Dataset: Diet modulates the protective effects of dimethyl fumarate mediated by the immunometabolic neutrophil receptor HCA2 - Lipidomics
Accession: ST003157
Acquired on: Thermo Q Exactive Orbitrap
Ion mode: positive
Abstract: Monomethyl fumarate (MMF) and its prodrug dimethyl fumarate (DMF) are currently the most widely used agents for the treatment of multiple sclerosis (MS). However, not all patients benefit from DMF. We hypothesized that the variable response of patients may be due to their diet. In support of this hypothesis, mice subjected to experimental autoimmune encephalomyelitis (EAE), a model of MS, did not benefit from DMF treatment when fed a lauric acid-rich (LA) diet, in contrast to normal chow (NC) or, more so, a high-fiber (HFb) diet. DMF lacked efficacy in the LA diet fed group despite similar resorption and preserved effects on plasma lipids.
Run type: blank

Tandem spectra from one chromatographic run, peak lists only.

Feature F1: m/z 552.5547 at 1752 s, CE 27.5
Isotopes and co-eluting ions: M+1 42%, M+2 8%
mass,intensity
91.9479,4
91.9532,7
252.1002,3
339.0761,3
492.4969,100

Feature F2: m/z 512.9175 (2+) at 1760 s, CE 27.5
mass,intensity
91.9497,100
91.9547,58
100.8269,39
106.8150,47
106.9694,40
114.0900,47
124.4803,51
249.5271,41
297.6354,44
398.3475,49
733.6316,49

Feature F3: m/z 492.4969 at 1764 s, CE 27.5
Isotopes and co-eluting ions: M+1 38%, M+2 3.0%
mass,intensity
69.0485,6
85.9840,7
91.9491,12
91.9543,10
100.0552,7
129.9682,7
246.1677,9
321.1260,8
349.4122,7
492.4969,100

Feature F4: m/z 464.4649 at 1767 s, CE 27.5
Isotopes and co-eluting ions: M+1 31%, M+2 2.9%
mass,intensity
86.0158,5
91.9523,12
117.8765,5
197.0585,6
313.1227,5
336.8017,6
404.4658,6
464.4657,100

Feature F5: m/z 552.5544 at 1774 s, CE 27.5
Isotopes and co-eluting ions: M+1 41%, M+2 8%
mass,intensity
91.9504,5
180.9114,3
192.9017,3
395.0014,3
492.4973,100
492.5694,4

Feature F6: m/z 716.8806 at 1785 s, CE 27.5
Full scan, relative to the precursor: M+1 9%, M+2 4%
mass,intensity
91.9517,92
226.9537,52
240.9678,100
302.3143,42
373.3092,37
498.5152,40
515.0369,43

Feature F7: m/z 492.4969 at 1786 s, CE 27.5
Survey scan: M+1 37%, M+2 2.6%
mass,intensity
50.9287,6
59.0126,8
72.0928,6
91.9503,18
103.8533,9
112.0419,7
122.9149,8
254.0253,7
323.2625,9
323.7622,7
400.9822,8
492.4981,100

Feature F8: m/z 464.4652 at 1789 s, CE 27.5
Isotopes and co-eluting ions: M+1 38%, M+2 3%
mass,intensity
57.0157,4
58.0027,4
91.9515,15
100.8802,5
136.9671,5
396.2346,5
464.4664,100

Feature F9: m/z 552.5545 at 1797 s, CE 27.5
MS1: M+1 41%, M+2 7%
mass,intensity
91.9512,7
492.4977,100

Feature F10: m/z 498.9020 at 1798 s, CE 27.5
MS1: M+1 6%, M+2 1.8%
mass,intensity
91.9513,100
108.9139,34
140.7414,35
171.7820,34
220.5811,38

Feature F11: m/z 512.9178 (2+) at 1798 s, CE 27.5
mass,intensity
81.3121,58
82.5232,39
91.9528,83
111.8936,43
177.2598,42
240.9678,100
331.4887,53
344.6122,42
392.5586,50
405.3369,48

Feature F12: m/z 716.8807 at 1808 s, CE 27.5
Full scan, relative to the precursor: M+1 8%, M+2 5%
mass,intensity
90.9772,37
91.9508,51
190.9452,46
226.9532,100
240.9668,92

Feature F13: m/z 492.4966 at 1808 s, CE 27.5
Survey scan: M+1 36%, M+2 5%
mass,intensity
91.9518,22
247.0337,8
312.7655,10
492.4980,100

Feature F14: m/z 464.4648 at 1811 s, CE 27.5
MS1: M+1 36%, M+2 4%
mass,intensity
50.2890,4
56.2040,5
91.9507,12
111.8033,6
115.7961,6
140.5069,5
173.2762,5
183.6871,5
219.0287,5
464.4661,100

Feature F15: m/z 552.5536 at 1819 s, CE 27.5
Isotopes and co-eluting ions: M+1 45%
mass,intensity
91.9490,5
91.9540,3
492.4969,100

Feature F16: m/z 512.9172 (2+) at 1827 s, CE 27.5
mass,intensity
87.3307,29
91.9517,100
93.3557,36
140.1643,34
153.2682,33
232.6920,39
240.2061,33
240.3555,35
240.9669,45
285.6705,34
287.4942,38
486.5200,32
732.6907,42

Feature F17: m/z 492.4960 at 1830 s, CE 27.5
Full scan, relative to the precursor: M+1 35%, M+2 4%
mass,intensity
88.8930,6
91.9509,13
92.0592,7
339.1540,7
356.1301,7
492.4974,100

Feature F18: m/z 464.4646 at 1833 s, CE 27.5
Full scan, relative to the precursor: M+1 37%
mass,intensity
51.6072,5
54.7167,5
80.4046,5
84.1411,6
91.9525,12
109.7069,5
116.2985,5
142.5606,5
162.5992,6
191.5058,5
225.4103,5
247.9559,6
464.4659,100

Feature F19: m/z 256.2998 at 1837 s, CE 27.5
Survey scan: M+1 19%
mass,intensity
60.0813,2
256.3006,100

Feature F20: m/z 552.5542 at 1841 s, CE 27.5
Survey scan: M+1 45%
mass,intensity
91.9529,6
492.4974,100

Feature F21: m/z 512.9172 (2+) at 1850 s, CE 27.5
mass,intensity
86.6139,34
91.9493,100
102.4581,33
107.9474,38
163.3064,40
235.9422,40
236.3331,44
366.8800,41
522.6135,41
662.9882,47
791.0436,43
907.6506,41
913.6367,51

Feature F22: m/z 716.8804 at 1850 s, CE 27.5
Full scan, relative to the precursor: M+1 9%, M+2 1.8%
mass,intensity
61.9416,21
74.0124,26
91.9529,100
209.1112,30
226.9530,69
240.9680,69
241.8226,27
340.0094,27

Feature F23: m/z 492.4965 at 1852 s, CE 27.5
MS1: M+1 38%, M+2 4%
mass,intensity
83.9817,7
91.9516,13
311.1479,9
325.3685,9
370.7899,8
403.1051,8
433.2093,7
492.4966,100

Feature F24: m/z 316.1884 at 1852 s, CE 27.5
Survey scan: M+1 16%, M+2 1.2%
mass,intensity
91.9532,4
136.8598,4
139.1252,4
188.9248,4
256.0778,4
316.1890,100

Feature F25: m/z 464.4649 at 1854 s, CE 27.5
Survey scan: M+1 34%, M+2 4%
mass,intensity
91.9496,10
91.9544,7
146.9178,6
162.0266,7
169.0873,5
183.9556,6
222.2813,7
372.8308,7
379.4680,6
464.4655,100

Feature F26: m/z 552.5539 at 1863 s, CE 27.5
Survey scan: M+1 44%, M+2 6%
mass,intensity
91.9516,5
492.4969,100

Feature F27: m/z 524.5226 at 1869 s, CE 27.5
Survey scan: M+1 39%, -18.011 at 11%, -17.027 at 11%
mass,intensity
91.9516,6
464.4662,100

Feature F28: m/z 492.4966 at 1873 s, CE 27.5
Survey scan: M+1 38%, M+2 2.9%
mass,intensity
91.9499,10
94.9682,6
124.0373,5
154.1355,6
164.8736,6
255.2385,6
386.1554,7
492.4974,100

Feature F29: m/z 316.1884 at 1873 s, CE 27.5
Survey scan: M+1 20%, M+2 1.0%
mass,intensity
79.9000,3
91.9433,3
91.9496,4
256.2636,3
260.1259,4
316.1893,100

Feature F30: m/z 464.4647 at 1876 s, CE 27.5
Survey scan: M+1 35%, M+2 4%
mass,intensity
91.9499,10
127.1321,5
187.0459,5
197.7741,4
283.0668,6
405.3630,5
464.4653,100

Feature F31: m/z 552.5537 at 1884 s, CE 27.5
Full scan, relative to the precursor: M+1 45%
mass,intensity
91.9527,5
492.4973,100

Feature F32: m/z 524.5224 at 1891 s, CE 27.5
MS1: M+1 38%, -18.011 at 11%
mass,intensity
91.9523,6
464.4662,100

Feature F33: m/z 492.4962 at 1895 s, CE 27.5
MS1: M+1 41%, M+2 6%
mass,intensity
91.9515,14
132.8984,7
157.1264,8
320.1501,7
391.8221,8
492.4979,100

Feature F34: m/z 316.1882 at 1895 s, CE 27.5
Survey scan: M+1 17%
mass,intensity
91.9505,5
118.9819,3
148.1753,4
176.1478,4
224.8939,4
260.1264,5
263.1068,3
316.1893,100

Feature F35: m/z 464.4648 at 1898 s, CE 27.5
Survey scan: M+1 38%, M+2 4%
mass,intensity
52.8969,3
91.9513,11
105.0051,4
464.4659,100

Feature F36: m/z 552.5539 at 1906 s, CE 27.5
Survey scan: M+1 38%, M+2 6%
mass,intensity
492.4974,100

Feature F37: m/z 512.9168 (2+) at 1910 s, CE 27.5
mass,intensity
91.9485,65
91.9536,100
108.7743,56
144.6506,52
150.1254,57
218.4868,63
222.9829,66
327.3047,50
373.2278,53
378.0288,58
489.9504,56
589.0893,62
674.1440,68

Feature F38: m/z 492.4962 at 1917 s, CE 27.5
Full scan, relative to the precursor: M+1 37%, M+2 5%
mass,intensity
57.0124,5
91.9531,8
138.0331,6
441.9359,5
492.4975,100

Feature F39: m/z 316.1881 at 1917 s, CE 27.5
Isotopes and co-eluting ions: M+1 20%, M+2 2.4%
mass,intensity
91.9516,10
135.0599,3
260.1260,6
316.1894,100

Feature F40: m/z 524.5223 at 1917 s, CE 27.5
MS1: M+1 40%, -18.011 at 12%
mass,intensity
91.9485,4
91.9538,4
464.4663,100
524.5201,3

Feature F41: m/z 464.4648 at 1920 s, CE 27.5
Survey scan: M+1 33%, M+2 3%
mass,intensity
91.9486,4
91.9535,8
247.7323,5
464.4657,100

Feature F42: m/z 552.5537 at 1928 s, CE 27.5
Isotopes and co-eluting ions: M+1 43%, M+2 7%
mass,intensity
91.9489,4
91.9544,3
492.4975,100

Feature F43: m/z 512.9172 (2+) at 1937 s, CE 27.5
mass,intensity
74.9239,50
79.5584,43
80.6708,48
91.0623,57
91.9495,100
91.9545,73
143.6087,61
186.4931,54
233.1823,58
234.3610,52
239.6534,56
240.8339,62
385.0905,60
549.1394,63
702.6770,65

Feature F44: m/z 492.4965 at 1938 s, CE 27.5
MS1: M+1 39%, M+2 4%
mass,intensity
77.9702,6
91.9535,10
128.0379,6
327.2751,9
427.3310,9
492.4976,100

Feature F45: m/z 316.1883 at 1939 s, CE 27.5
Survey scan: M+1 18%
mass,intensity
91.9486,6
91.9539,6
260.1250,6
316.1895,100

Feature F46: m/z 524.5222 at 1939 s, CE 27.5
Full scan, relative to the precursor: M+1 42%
mass,intensity
91.9489,3
91.9541,4
464.4659,100

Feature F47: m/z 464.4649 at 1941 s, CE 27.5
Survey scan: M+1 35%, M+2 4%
mass,intensity
51.9574,3
63.8917,3
91.9515,8
136.8389,4
178.7991,4
248.8260,4
321.7603,4
372.9458,4
464.4663,100

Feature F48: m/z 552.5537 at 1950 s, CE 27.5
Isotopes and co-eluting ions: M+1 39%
mass,intensity
91.9482,4
91.9541,5
492.4973,100

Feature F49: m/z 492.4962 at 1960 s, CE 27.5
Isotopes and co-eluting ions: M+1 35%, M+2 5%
mass,intensity
57.4948,4
63.7563,4
64.3382,4
101.2336,6
108.7629,6
121.1323,6
122.7712,6
392.8293,7
396.4911,6
492.4977,100

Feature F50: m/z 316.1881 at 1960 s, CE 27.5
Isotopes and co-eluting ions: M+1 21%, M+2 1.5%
mass,intensity
51.9804,3
79.9618,3
91.9521,6
316.1892,100

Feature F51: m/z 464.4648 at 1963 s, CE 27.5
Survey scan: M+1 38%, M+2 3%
mass,intensity
91.9507,12
244.8462,4
344.6844,4
464.4658,100
